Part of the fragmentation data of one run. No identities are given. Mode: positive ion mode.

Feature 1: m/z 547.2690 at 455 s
MZ | Abundance
93.0008 | 5
106.8802 | 5
119.9305 | 5
184.0736 | 100
185.0775 | 19
185.9657 | 5
250.0349 | 6
355.1346 | 5
401.3148 | 5
430.7408 | 5
433.1572 | 12
485.3770 | 5

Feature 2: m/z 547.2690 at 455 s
MZ | Abundance
184.0513 | 49
417.3335 | 6
419.3911 | 4
433.3739 | 5
459.4388 | 7
473.4242 | 5
487.5128 | 24
488.3484 | 4
500.4043 | 4
501.3926 | 7
511.4985 | 6
528.4484 | 55
529.4574 | 100
530.5234 | 33

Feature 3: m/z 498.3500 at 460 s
MZ | Abundance
104.1070 | 49
105.1102 | 15
184.0736 | 100
185.0773 | 40
186.0778 | 32
480.3351 | 9
498.3470 | 29

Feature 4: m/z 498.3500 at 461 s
MZ | Abundance
104.1014 | 10
184.0743 | 34
185.0481 | 12
186.0643 | 4
479.3987 | 100
480.3683 | 58

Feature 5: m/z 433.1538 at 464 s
MZ | Abundance
215.1154 | 11
223.0385 | 7
244.9907 | 7
271.2025 | 10
279.0869 | 24
321.0568 | 24
335.1784 | 83
377.0757 | 100
415.2225 | 4

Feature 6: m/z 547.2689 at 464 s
MZ | Abundance
184.0214 | 32
459.2498 | 4
487.3161 | 4
489.3576 | 3
491.1773 | 11
511.5746 | 3
528.3886 | 100
529.3715 | 89
530.3117 | 13

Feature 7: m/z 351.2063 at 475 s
MZ | Abundance
123.0580 | 5
151.1847 | 3
172.2016 | 5
218.2692 | 7
219.1789 | 7
237.1812 | 4
239.0977 | 100
251.0789 | 10
252.1261 | 5
291.2151 | 8
293.2043 | 6
305.3013 | 5
315.2833 | 6
333.2466 | 47

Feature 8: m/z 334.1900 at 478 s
MZ | Abundance
99.0888 | 18
111.1502 | 24
113.0667 | 27
123.1622 | 21
149.0586 | 29
157.1044 | 19
164.2026 | 14
171.1577 | 20
204.2539 | 11
274.2845 | 21
299.2404 | 18
315.3268 | 14
316.3588 | 100
317.1570 | 82

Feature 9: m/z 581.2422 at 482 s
MZ | Abundance
147.1174 | 5
239.0478 | 5
295.1104 | 3
337.0248 | 29
393.0877 | 44
469.1194 | 19
525.1821 | 85
581.2445 | 100

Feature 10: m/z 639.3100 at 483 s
MZ | Abundance
337.0245 | 4
338.0277 | 4
393.0873 | 5
394.0905 | 9
395.0926 | 7
525.1824 | 3
526.1850 | 19
527.1876 | 31
582.2469 | 33
583.2501 | 100
639.3130 | 15

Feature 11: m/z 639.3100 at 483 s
MZ | Abundance
527.2810 | 3
581.6708 | 12
582.4295 | 67
583.3212 | 100

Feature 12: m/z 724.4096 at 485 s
MZ | Abundance
335.3274 | 15
480.3475 | 17
590.0942 | 17
594.4826 | 32
595.4386 | 17
637.7903 | 20
638.5103 | 100
664.4955 | 17
666.4067 | 22
668.3951 | 17
689.5565 | 23
706.6823 | 51
707.5994 | 55
715.8409 | 18

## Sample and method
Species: Homo sapiens
Mass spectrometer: LTQ Orbitrap Velos
Run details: method: lipidomics LC-MS/MS positive mode, LTQ Orbitrap Velos; treatment: Ebola virus infection; time: 72 h; material: hepatocarcinoma cell line cells; extract: chloroform/methanol lipid phase (MPLEx)
Project: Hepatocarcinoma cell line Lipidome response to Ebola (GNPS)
